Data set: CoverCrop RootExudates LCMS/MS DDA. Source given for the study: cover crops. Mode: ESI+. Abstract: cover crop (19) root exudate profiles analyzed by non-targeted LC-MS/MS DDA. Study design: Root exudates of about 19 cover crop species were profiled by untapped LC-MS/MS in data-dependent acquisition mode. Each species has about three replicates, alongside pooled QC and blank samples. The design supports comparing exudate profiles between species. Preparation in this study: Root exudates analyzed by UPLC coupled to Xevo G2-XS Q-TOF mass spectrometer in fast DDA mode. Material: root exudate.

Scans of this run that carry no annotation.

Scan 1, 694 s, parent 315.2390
[83.0493,31] [83.0854,71] [105.0419,78] [149.1325,47] [205.1084,42]
[224.1564,40] [229.1767,100] [230.1070,36] [231.1225,54] [244.1321,45]
[246.1292,50] [253.1209,36] [259.1416,41] [271.1467,47] [272.1184,42]
[272.1551,39] [273.1699,61] [286.1602,47]

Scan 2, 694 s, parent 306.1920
[103.0300,48] [179.0464,27] [182.1330,33] [223.1153,40] [225.1333,27]
[226.2127,29] [233.1429,36] [235.1356,37] [236.1381,36] [249.1502,88]
[250.0859,26] [261.2219,26] [263.1682,100] [264.1517,35] [265.1803,30]
[265.1930,28] [277.1869,48] [289.1262,43]

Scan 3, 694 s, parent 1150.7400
[170.0806,18] [234.1034,18] [235.1019,20] [294.1148,18] [342.1207,29]
[365.2734,42] [396.1238,21] [396.1499,49] [418.9674,17] [767.4678,21]
[878.0540,37] [906.3630,18] [964.5319,18] [995.4174,24] [1015.2728,100]
[1067.1422,44] [1079.2434,35] [1137.6364,88]

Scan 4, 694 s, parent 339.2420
[69.0735,39] [81.0727,26] [105.0686,24] [109.1054,35] [123.1180,25]
[125.1306,32] [127.0585,36] [132.0944,26] [135.1164,26] [147.0895,33]
[147.1242,32] [149.1243,34] [173.1296,47] [214.1203,26] [230.1671,62]
[284.1115,100] [284.1223,31] [321.2454,46]

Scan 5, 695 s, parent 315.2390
[81.0723,70] [107.0872,67] [146.0913,59] [152.0754,59] [173.0707,59]
[187.1093,57] [189.1003,52] [203.0815,94] [203.1483,74] [209.0008,54]
[224.1442,65] [241.1661,59] [256.2597,63] [273.1348,61] [285.1678,63]
[288.1034,72] [288.2008,59] [315.2422,100]

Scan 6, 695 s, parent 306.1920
[95.0912,100] [109.1044,39] [157.1074,44] [180.0994,81] [195.1203,45]
[196.1085,49] [220.1203,43] [222.9909,35] [223.1429,80] [223.1545,53]
[234.1438,57] [237.1120,35] [249.1559,56] [250.1714,35] [258.1438,34]
[276.0829,45] [277.1026,41] [306.1926,59]

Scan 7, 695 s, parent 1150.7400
[147.1116,53] [234.0999,56] [377.8360,53] [396.1475,100] [476.2508,56]
[608.4272,70] [645.8703,65] [765.2917,58] [802.8593,72] [823.0918,77]
[838.0698,53] [895.9532,58] [920.2370,77] [1015.3838,56] [1056.9144,60]
[1065.0757,56] [1110.9479,98] [1134.1102,72]

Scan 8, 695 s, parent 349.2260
[122.0974,28] [124.0948,38] [125.1242,69] [151.0581,34] [151.1537,37]
[161.1346,52] [197.0975,100] [203.0896,24] [233.1874,30] [248.1809,21]
[259.1496,21] [261.0679,36] [291.1537,26] [297.2511,21] [308.1985,30]
[321.2370,23] [331.2615,35] [332.2436,36]

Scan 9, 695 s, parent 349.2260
[107.0966,59] [108.0914,33] [159.1092,37] [161.1368,37] [163.0558,37]
[173.1338,41] [179.1527,37] [189.1709,43] [191.0914,60] [203.1289,42]
[237.1447,43] [249.1101,37] [275.1646,56] [291.1264,39] [299.2689,37]
[304.2781,75] [332.2454,100] [349.2283,51]

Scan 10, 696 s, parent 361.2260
[79.0567,65] [95.0873,73] [123.1230,54] [161.0336,63] [172.1052,51]
[177.0621,61] [185.1234,48] [189.0760,100] [191.0683,75] [233.1418,75]
[249.1333,54] [249.1463,65] [259.1532,89] [274.2729,83] [297.2805,61]
[320.2883,70] [321.1504,71] [343.2292,66]

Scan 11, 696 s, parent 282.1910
[134.0962,100] [135.0999,6] [210.1292,9] [211.1347,20] [212.1423,3]

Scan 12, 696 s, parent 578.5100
[81.0699,4] [91.0526,3] [93.0686,8] [121.1017,11] [121.1076,5]
[131.0861,26] [149.0967,59] [149.1042,16] [150.0993,3] [233.1525,2]
[414.4085,100] [415.4117,25] [505.4360,5] [538.3368,2] [543.4977,3]
[561.4964,2] [561.5938,2]

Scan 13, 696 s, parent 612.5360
[223.1289,3] [227.2002,4] [227.2117,2] [255.2337,84] [256.2318,8]
[256.2429,5] [283.2659,100] [284.2650,6] [288.1712,2] [311.3017,3]
[395.2826,2] [523.3352,4] [545.2797,4]

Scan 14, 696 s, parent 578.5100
[93.0700,4] [113.0675,3] [121.0984,5] [121.1061,5] [131.0858,17]
[149.0959,55] [149.1087,7] [150.0997,3] [397.3832,8] [414.4097,100]
[415.4139,20] [415.4364,5] [489.2916,4] [505.4341,4] [533.3054,3]
[537.3370,3] [561.5121,2]

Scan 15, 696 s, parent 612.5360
[159.0757,3] [207.0597,3] [227.2012,9] [250.1556,2] [255.2336,100]
[256.2332,15] [283.2633,97] [284.2674,23] [311.2940,3] [337.1684,3]
[358.3253,3] [384.6997,2] [528.2913,2] [542.9695,2] [545.2766,11]
[568.3288,8] [573.3127,2] [596.3424,3]

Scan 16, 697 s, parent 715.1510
[199.1313,1] [231.0986,1] [241.1831,1] [291.2473,1] [349.2530,1]
[375.9156,1] [387.1966,1] [443.0698,1] [562.4188,1] [575.5068,1]
[587.5501,1] [633.3416,1] [636.5269,1] [648.3777,1] [669.5070,1]
[670.2552,1] [698.5715,1] [715.1600,100]

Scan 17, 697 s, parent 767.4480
[252.1659,1] [266.0174,1] [284.1692,3] [367.1446,1] [375.1612,2]
[405.2753,1] [407.2444,1] [412.2017,2] [493.2173,1] [493.3290,1]
[497.3681,2] [520.4027,1] [543.4684,2] [553.3738,1] [565.3741,1]
[606.3676,1] [682.4767,1] [767.4551,100]

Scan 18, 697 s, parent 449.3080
[152.9333,9] [179.1021,10] [215.1240,8] [271.1392,21] [291.1572,9]
[297.1464,9] [321.2260,9] [360.3376,15] [376.3365,20] [389.3291,14]
[404.2431,11] [407.2343,8] [408.2378,31] [408.2643,9] [409.1766,13]
[409.2631,100] [409.2882,43] [421.2719,8]

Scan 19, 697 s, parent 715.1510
[271.0933,1] [316.2125,1] [334.2272,1] [336.2046,3] [392.2224,1]
[437.2086,1] [503.3018,1] [552.5255,2] [572.7031,1] [634.4711,2]
[644.5812,1] [669.5229,3] [674.4541,1] [674.9827,1] [675.3572,1]
[696.6304,1] [697.3583,1] [715.1611,100]

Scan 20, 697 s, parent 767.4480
[143.0863,1] [246.1101,1] [273.2660,1] [369.1458,1] [469.1868,1]
[490.4572,1] [514.6528,1] [568.3064,1] [639.3668,1] [679.4571,1]
[686.9779,1] [687.9335,1] [699.4312,1] [699.5916,1] [716.4487,1]
[721.3383,1] [727.3768,1] [767.4547,100]

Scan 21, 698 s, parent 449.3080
[93.0720,20] [107.0930,17] [128.0877,24] [171.1240,14] [200.8625,19]
[239.1838,15] [286.2551,22] [325.2692,34] [327.2372,15] [338.1961,25]
[360.3212,23] [408.2372,54] [409.1687,15] [409.2476,100] [409.2737,16]
[417.2406,24] [431.2578,21] [440.8441,17]

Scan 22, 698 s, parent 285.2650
[58.0785,14] [102.0944,19] [116.1089,12] [131.1345,28] [172.1693,14]
[173.1133,14] [173.1707,12] [207.1182,10] [210.2283,23] [218.1357,24]
[228.2363,17] [229.2332,100] [229.2422,39] [230.2431,18] [242.1049,14]
[255.2074,17] [256.1112,18] [271.1463,12]

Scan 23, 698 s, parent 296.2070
[93.0714,67] [109.1051,68] [126.9749,65] [157.1030,86] [166.0437,53]
[190.8818,53] [191.1860,65] [198.1276,79] [199.1296,82] [212.0577,58]
[212.1364,79] [239.1646,77] [240.1768,70] [242.1015,100] [254.1159,81]
[265.1137,98] [280.2010,72] [281.1267,93]

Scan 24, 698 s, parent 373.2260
[109.1110,58] [119.0967,64] [135.0265,43] [157.0126,61] [159.1260,55]
[162.0485,49] [173.1355,67] [187.0597,81] [201.0672,85] [208.0802,49]
[217.1014,61] [231.1251,100] [247.1553,45] [255.2195,49] [276.0526,54]
[306.1962,49] [332.2781,58] [355.2149,58]

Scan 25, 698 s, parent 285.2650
[83.0838,8] [102.0904,14] [102.0967,24] [126.1344,8] [145.1476,10]
[147.1121,9] [199.1556,7] [201.0900,10] [227.1547,7] [228.2243,10]
[228.2345,27] [229.2363,100] [229.2464,37] [230.2489,11] [243.0868,7]
[256.1200,11] [257.1292,19] [271.1341,51]

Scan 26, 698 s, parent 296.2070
[80.9454,48] [88.0742,65] [93.0687,78] [100.0762,62] [102.1364,52]
[134.1032,45] [154.9823,43] [159.0859,47] [171.1021,73] [185.1156,63]
[185.1302,70] [189.1087,47] [193.1087,43] [239.1311,47] [255.1120,90]
[267.1045,53] [267.1889,100] [283.2289,45]

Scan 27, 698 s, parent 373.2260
[81.0726,62] [93.0707,36] [105.0316,36] [135.0315,55] [147.1226,74]
[150.0459,42] [162.0512,38] [169.1073,100] [175.0628,44] [189.0753,42]
[223.1513,35] [231.1070,41] [243.1230,63] [244.1375,79] [299.1856,52]
[333.2410,63] [333.2747,99] [333.2982,42]

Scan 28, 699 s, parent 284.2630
[74.0615,2] [88.0771,4] [102.0878,4] [102.0946,12] [103.0968,4]
[116.1056,5] [128.1084,3] [151.0772,2] [175.1255,2] [184.1096,2]
[189.1791,3] [212.1091,3] [213.1629,3] [228.2334,100] [228.2437,21]
[228.2614,3] [229.2353,10] [229.2480,4]

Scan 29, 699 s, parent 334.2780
[67.0544,49] [69.0733,28] [79.0546,18] [81.0704,57] [91.0615,19]
[95.0856,42] [95.0903,78] [107.0850,21] [109.1014,100] [121.0976,22]
[123.1218,37] [133.1017,51] [135.1208,35] [147.1184,25] [219.1347,22]
[253.1672,23] [317.2781,39] [317.3002,33]

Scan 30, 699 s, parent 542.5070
[296.3293,3] [303.1350,3] [378.4071,100] [378.4217,34] [379.4071,18]
[379.4265,3] [502.2166,3]

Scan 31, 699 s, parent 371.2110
[107.0898,67] [109.1049,44] [119.0848,53] [135.0289,59] [161.0420,39]
[164.0256,26] [170.1070,25] [177.0805,100] [181.1017,32] [196.1293,44]
[199.0645,29] [215.0864,38] [245.0788,42] [257.1473,43] [311.1822,45]
[330.2842,42] [331.2963,59] [354.2318,100]

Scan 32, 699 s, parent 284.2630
[72.0459,4] [88.0755,8] [102.0908,11] [102.0967,14] [116.1064,3]
[116.1118,3] [143.1344,3] [155.9095,3] [158.9780,5] [198.1321,4]
[198.1399,3] [228.2329,100] [229.0987,3] [229.2346,7] [241.0888,3]
[254.1751,5] [256.1903,5] [269.1397,3]

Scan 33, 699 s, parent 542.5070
[81.0719,3] [155.0938,4] [177.1208,3] [219.1447,10] [239.1086,4]
[249.1658,4] [253.1340,4] [340.1620,3] [378.4034,100] [378.4220,54]
[379.4070,21] [379.4245,17] [380.1666,3] [397.2020,5] [401.1547,3]
[443.8123,3] [453.3375,4] [524.3480,3]

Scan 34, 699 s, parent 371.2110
[105.0651,23] [119.0875,100] [122.1077,22] [149.0122,29] [167.0755,31]
[175.0668,27] [189.0762,49] [200.1633,36] [217.1376,23] [223.1443,28]
[233.1984,25] [253.1681,33] [256.3001,21] [283.1581,26] [297.1618,23]
[329.1960,33] [330.2770,53] [331.2703,55]

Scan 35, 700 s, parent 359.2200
[95.0796,25] [105.0729,100] [106.0793,33] [116.0677,37] [161.0377,23]
[163.0526,27] [175.0633,33] [177.0725,34] [201.1688,30] [215.0947,28]
[218.1086,32] [240.1238,27] [251.1841,25] [285.1652,28] [289.2968,24]
[299.1846,24] [341.2698,24] [342.2422,46]

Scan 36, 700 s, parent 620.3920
[96.9217,24] [140.9663,23] [209.1316,17] [244.1326,18] [249.0766,18]
[259.1318,19] [309.1981,20] [350.3757,29] [368.2356,23] [430.3090,18]
[431.1996,24] [454.2643,18] [456.4541,100] [461.4030,25] [519.2996,24]
[558.3525,24] [563.3537,29] [583.3011,46]

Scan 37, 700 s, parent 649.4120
[59.0461,66] [197.1264,52] [208.0690,75] [218.0974,45] [273.1065,43]
[277.2198,43] [309.6642,100] [349.1968,45] [370.0532,52] [371.2463,68]
[380.4445,43] [403.2222,77] [486.4847,70] [534.2688,46] [568.1008,55]
[580.3502,45] [592.8624,46] [603.2851,48]

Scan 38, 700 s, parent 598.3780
[93.0695,12] [97.1075,14] [133.0851,17] [140.9621,12] [141.1723,14]
[175.1397,15] [257.2535,12] [371.3583,12] [434.4765,100] [435.1824,13]
[435.4683,18] [489.0194,14] [500.3704,11] [513.2233,22] [515.2977,14]
[557.3724,27] [576.3593,21] [592.2776,19]

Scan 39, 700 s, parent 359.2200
[105.0617,36] [105.0668,95] [108.0866,35] [123.1163,62] [149.0464,59]
[163.0644,100] [165.0693,36] [174.1213,37] [181.0736,42] [187.0002,42]
[189.0729,79] [196.1026,50] [198.0552,38] [201.0743,60] [215.0774,46]
[255.8741,36] [269.1399,72] [285.1638,38]

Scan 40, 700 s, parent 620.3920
[167.1158,25] [259.1186,27] [271.1614,21] [287.1830,20] [325.1387,18]
[339.3775,17] [387.2330,21] [437.2502,25] [449.2771,23] [456.4215,18]
[456.4496,100] [456.4725,31] [457.4602,81] [509.2952,23] [584.4095,18]
[586.3115,20] [591.3400,18] [601.3687,19]

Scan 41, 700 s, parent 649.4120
[175.1287,28] [274.1586,27] [392.8499,44] [403.0915,30] [416.1236,29]
[435.0243,31] [469.1618,29] [484.4441,33] [484.4839,40] [485.4673,40]
[486.4641,100] [495.0305,28] [531.1180,27] [539.3432,26] [549.4793,31]
[592.3381,27] [604.8853,85] [644.1387,26]

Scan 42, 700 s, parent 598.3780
[87.0463,7] [109.1069,8] [133.0871,8] [148.1151,12] [175.1344,10]
[206.9721,9] [308.9992,10] [345.2530,11] [399.1953,7] [417.2791,7]
[429.2504,7] [434.4705,100] [435.4719,11] [448.2458,24] [454.3202,10]
[500.0063,13] [559.3776,7] [563.3469,8]

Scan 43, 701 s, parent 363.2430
[107.0911,66] [119.0881,94] [121.0981,53] [133.1002,68] [135.1221,68]
[201.1681,63] [215.1840,40] [221.1169,44] [227.1839,66] [234.0464,56]
[243.2213,65] [260.2040,69] [273.2557,40] [290.1886,53] [293.2039,69]
[305.1362,65] [319.1470,45] [322.3230,100]

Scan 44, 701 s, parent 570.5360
[324.3321,2] [367.0923,3] [406.4392,100] [407.4455,24] [489.3748,2]
[529.2733,2] [552.2554,3]

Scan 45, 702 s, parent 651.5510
[115.0863,64] [159.0758,4] [237.2190,3] [263.2416,5] [351.3018,43]
[352.2897,8] [352.3046,11] [359.3051,8] [369.3116,32] [370.3127,6]
[371.3218,4] [377.3167,100] [378.3109,28] [395.3268,67] [396.3304,12]
[413.3416,3] [633.5568,22] [634.5643,10]

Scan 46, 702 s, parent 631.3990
[150.0579,43] [174.1328,42] [177.1208,46] [233.1584,38] [257.0999,40]
[263.1717,39] [283.2720,46] [301.1809,40] [343.2318,57] [409.1760,74]
[410.2043,44] [420.2276,82] [422.2932,39] [467.4623,39] [468.4542,100]
[485.5759,40] [546.7938,64] [588.2148,65]

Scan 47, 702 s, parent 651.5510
[115.0868,49] [263.2360,6] [351.2978,10] [352.3021,2] [359.3031,6]
[369.3115,12] [371.3230,4] [377.3157,100] [378.3153,23] [395.3262,61]
[396.3297,12] [413.3394,5] [414.3457,3] [633.5564,16] [634.5613,8]

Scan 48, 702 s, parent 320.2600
[81.0731,54] [91.0562,54] [97.0975,41] [107.0838,58] [121.0997,41]
[140.1471,67] [147.1184,45] [152.0769,42] [154.1292,46] [173.0364,42]
[193.1110,75] [279.0912,100] [292.1753,68] [292.1973,55] [292.2964,43]
[300.3614,41] [300.7951,48] [303.2578,41]

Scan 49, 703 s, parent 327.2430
[62.9921,36] [81.0711,38] [83.0858,74] [83.0924,45] [95.0867,100]
[97.1026,26] [105.0402,31] [105.0761,38] [125.1352,28] [131.0927,26]
[137.1373,39] [151.1452,25] [162.0895,27] [162.1009,58] [189.1344,30]
[216.0871,25] [243.1198,26] [327.2458,26]

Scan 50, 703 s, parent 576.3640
[122.1072,58] [185.1049,49] [189.1169,44] [233.0671,39] [269.9208,58]
[295.1212,63] [325.1455,46] [349.2023,53] [356.1104,53] [455.2661,53]
[494.3371,49] [505.3569,44] [505.8459,82] [530.4073,44] [531.2851,58]
[531.3489,40] [549.3006,100] [565.3795,44]

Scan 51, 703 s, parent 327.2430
[67.0535,41] [97.0959,42] [97.1016,95] [97.1077,35] [109.1004,76]
[109.1068,100] [111.1182,35] [111.1258,49] [123.1159,57] [127.0600,58]
[189.1223,37] [200.1178,39] [204.1483,51] [225.0789,35] [233.0297,54]
[247.2238,39] [309.2428,43] [309.2555,91]

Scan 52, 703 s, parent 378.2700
[86.0985,53] [91.0520,43] [123.0422,47] [133.1031,70] [160.1136,45]
[163.0302,64] [175.1515,100] [204.1371,47] [209.0541,47] [262.1733,49]
[281.1934,47] [287.2708,96] [290.1399,62] [337.2426,50] [337.2583,73]
[338.2596,77] [343.1398,94] [362.2120,89]

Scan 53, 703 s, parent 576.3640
[137.0939,55] [149.0249,64] [166.1216,57] [255.1108,85] [272.0500,100]
[278.8074,51] [286.1718,60] [295.2968,51] [349.1843,51] [372.8559,51]
[391.7212,81] [475.2751,51] [491.3335,72] [495.8705,70] [503.4357,85]
[535.9131,62] [537.3398,53] [566.7343,51]

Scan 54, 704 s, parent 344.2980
[131.0919,3] [149.1294,3] [152.1112,2] [164.0302,2] [175.0546,4]
[175.0621,2] [179.1045,4] [191.1051,2] [210.9915,3] [258.2155,2]
[271.1575,4] [280.9197,2] [299.1785,3] [304.2148,2] [304.2964,2]
[307.1879,2] [342.2583,2] [344.2956,100]

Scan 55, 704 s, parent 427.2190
[122.1010,23] [135.0378,13] [142.9372,15] [145.0966,10] [147.0871,11]
[171.0037,11] [189.0136,13] [189.0227,21] [258.2323,10] [301.1393,100]
[302.1494,11] [310.1165,10] [315.1175,22] [386.2577,48] [387.1897,43]
[387.2581,25] [387.2757,49] [409.2974,12]

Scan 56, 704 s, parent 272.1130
[93.0710,11] [107.0902,10] [119.0707,11] [119.0903,10] [150.0564,9]
[158.0366,14] [159.1224,26] [181.1311,19] [217.0956,11] [230.1383,59]
[230.1519,26] [245.1182,17] [254.0989,12] [256.1093,18] [257.1183,100]
[257.1270,35] [258.1068,12] [258.1365,10]

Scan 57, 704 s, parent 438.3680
[98.0964,12] [152.1511,19] [157.1893,15] [159.1220,12] [166.1618,16]
[180.1795,11] [222.2262,18] [240.1526,11] [308.0446,20] [320.2941,100]
[321.2962,11] [321.3126,12] [367.3368,12] [375.2715,32] [397.2236,12]
[397.2448,40] [397.2572,42] [398.2580,36]

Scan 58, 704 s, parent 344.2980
[107.0140,5] [109.1032,3] [131.0885,4] [132.0551,3] [161.0424,4]
[162.1247,4] [186.1473,3] [194.9685,4] [214.0874,3] [215.0875,3]
[215.1026,4] [217.1013,6] [218.1139,5] [286.1790,4] [299.1886,3]
[300.2744,5] [328.2252,5] [344.2966,100]

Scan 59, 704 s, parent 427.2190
[79.0596,19] [137.0624,16] [167.1040,16] [189.0129,26] [190.0322,14]
[275.0489,17] [280.1836,16] [301.1378,55] [315.1152,27] [315.1284,45]
[316.1387,17] [382.0978,19] [386.2406,17] [386.2600,31] [387.1912,44]
[387.2354,17] [387.2613,100] [409.3192,16]

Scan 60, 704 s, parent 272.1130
[93.9782,12] [100.9608,11] [107.0641,22] [119.0760,14] [156.0928,12]
[174.0525,14] [175.0607,14] [182.1027,14] [190.1255,15] [216.1772,12]
[230.1023,13] [230.1268,19] [230.1393,43] [230.1500,100] [240.0638,12]
[255.1376,14] [257.1211,96] [258.1335,14]

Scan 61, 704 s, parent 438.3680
[85.0996,10] [89.0640,11] [95.0859,11] [100.1116,10] [100.1167,7]
[111.0448,6] [135.1153,6] [187.0060,7] [194.1853,9] [237.2563,10]
[239.1549,6] [320.2945,64] [320.3136,9] [321.2956,18] [338.3472,7]
[397.1629,8] [397.2552,100] [398.2464,7]

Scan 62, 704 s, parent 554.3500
[99.1176,31] [101.1019,35] [177.1163,28] [205.1380,35] [230.1624,87]
[257.1448,55] [306.2426,35] [351.2272,41] [390.4195,100] [391.4255,41]
[423.7741,86] [477.8679,35] [513.3444,69] [513.3925,53] [514.3619,52]
[520.3120,35] [525.8280,29] [537.4385,60]

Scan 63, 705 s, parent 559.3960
[130.0444,6] [161.0236,7] [191.1081,7] [218.9304,7] [229.0792,8]
[265.1789,7] [333.2034,7] [365.8970,7] [373.2261,8] [374.3868,6]
[394.4596,8] [395.4284,9] [395.4474,10] [408.2787,6] [424.7413,6]
[520.2589,7] [542.3817,6] [559.4031,100]

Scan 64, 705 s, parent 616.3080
[81.0715,35] [189.0956,41] [198.9964,38] [215.0483,37] [225.1095,51]
[259.1214,37] [325.2900,76] [363.1811,38] [376.2084,34] [415.2565,41]
[417.2209,35] [452.4631,78] [453.4436,35] [464.2046,41] [540.3593,37]
[575.3012,38] [589.4314,56] [598.3354,100]

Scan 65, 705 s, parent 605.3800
[265.0759,29] [269.1262,29] [302.9973,34] [311.0932,37] [361.1707,39]
[378.2100,51] [389.3052,39] [391.2695,36] [437.2461,100] [442.3307,33]
[442.4409,44] [451.2072,46] [455.2991,60] [465.3693,43] [530.2875,35]
[563.8702,36] [564.3192,43] [570.5303,35]

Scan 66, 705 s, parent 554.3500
[89.0627,97] [97.0635,41] [127.1479,35] [169.2024,35] [251.0923,52]
[254.1494,35] [259.0677,36] [269.2496,41] [277.2090,95] [298.1179,35]
[303.2670,51] [367.2585,56] [387.1734,35] [390.3998,48] [391.4312,43]
[392.4051,56] [420.3172,36] [536.4293,100]

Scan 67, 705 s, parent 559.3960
[121.0708,28] [210.0842,36] [249.1217,79] [250.0708,23] [275.1199,33]
[296.1421,60] [314.2364,45] [316.7892,56] [325.0615,23] [388.8416,54]
[394.4374,97] [395.4259,28] [395.4427,100] [396.4486,86] [496.3347,24]
[504.6895,61] [530.2839,27] [541.8135,32]

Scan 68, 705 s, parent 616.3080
[117.0924,5] [131.0860,7] [164.1202,7] [238.1575,5] [280.2151,6]
[301.0744,6] [307.2690,4] [320.1566,4] [417.2310,7] [423.3124,7]
[452.4454,9] [453.4423,4] [469.5726,4] [481.3034,8] [493.2164,6]
[525.4980,6] [594.3586,5] [616.3151,100]

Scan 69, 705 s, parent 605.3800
[167.0667,57] [175.1348,49] [227.1916,47] [251.9995,78] [279.1079,78]
[279.1699,71] [281.1379,51] [341.0536,55] [346.9121,45] [369.0580,47]
[386.2682,59] [489.2889,57] [502.4329,100] [513.2538,96] [527.9387,51]
[565.3022,55] [577.6972,47] [589.4593,47]

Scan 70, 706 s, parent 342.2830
[97.1056,6] [131.0860,7] [133.0957,7] [135.0884,6] [149.1298,9]
[164.1135,7] [173.0890,10] [173.1077,10] [188.1404,7] [217.1176,13]
[230.1153,7] [230.1571,7] [231.1980,8] [241.0992,9] [301.0757,20]
[302.0899,9] [335.8298,7] [342.2785,100]

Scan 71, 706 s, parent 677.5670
[115.0852,66] [115.0927,16] [359.3256,7] [377.3145,100] [377.3365,14]
[378.3145,26] [379.2991,9] [395.3233,75] [395.3367,26] [395.3559,11]
[396.3239,7] [396.3430,9] [413.3416,7] [629.9063,7] [632.0838,7]
[659.5580,6] [659.5797,13] [660.5782,15]

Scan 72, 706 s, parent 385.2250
[95.0907,61] [109.1002,54] [121.1010,61] [143.0860,77] [151.0678,54]
[169.0733,46] [192.1040,100] [199.1490,61] [221.1361,49] [229.1094,74]
[245.2280,46] [255.1285,66] [280.1853,50] [312.1813,49] [339.2165,47]
[344.2935,59] [345.2155,82] [385.2292,61]

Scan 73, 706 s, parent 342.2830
[82.0788,12] [109.0998,7] [125.0258,4] [147.1156,4] [148.0844,6]
[151.0561,4] [178.0811,4] [226.1628,12] [247.1046,4] [257.0460,5]
[273.1675,4] [296.1551,4] [300.1421,5] [301.0765,16] [302.0810,17]
[324.2610,5] [325.2188,4] [342.2826,100]

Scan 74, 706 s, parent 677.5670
[115.0778,8] [115.0869,41] [157.0978,8] [325.2503,4] [335.3028,5]
[346.3196,5] [349.2540,8] [377.3143,100] [378.3110,16] [378.3256,20]
[395.3278,71] [396.3292,15] [397.3599,8] [413.3347,8] [601.3752,5]
[607.8505,5] [659.5739,11] [660.5696,15]
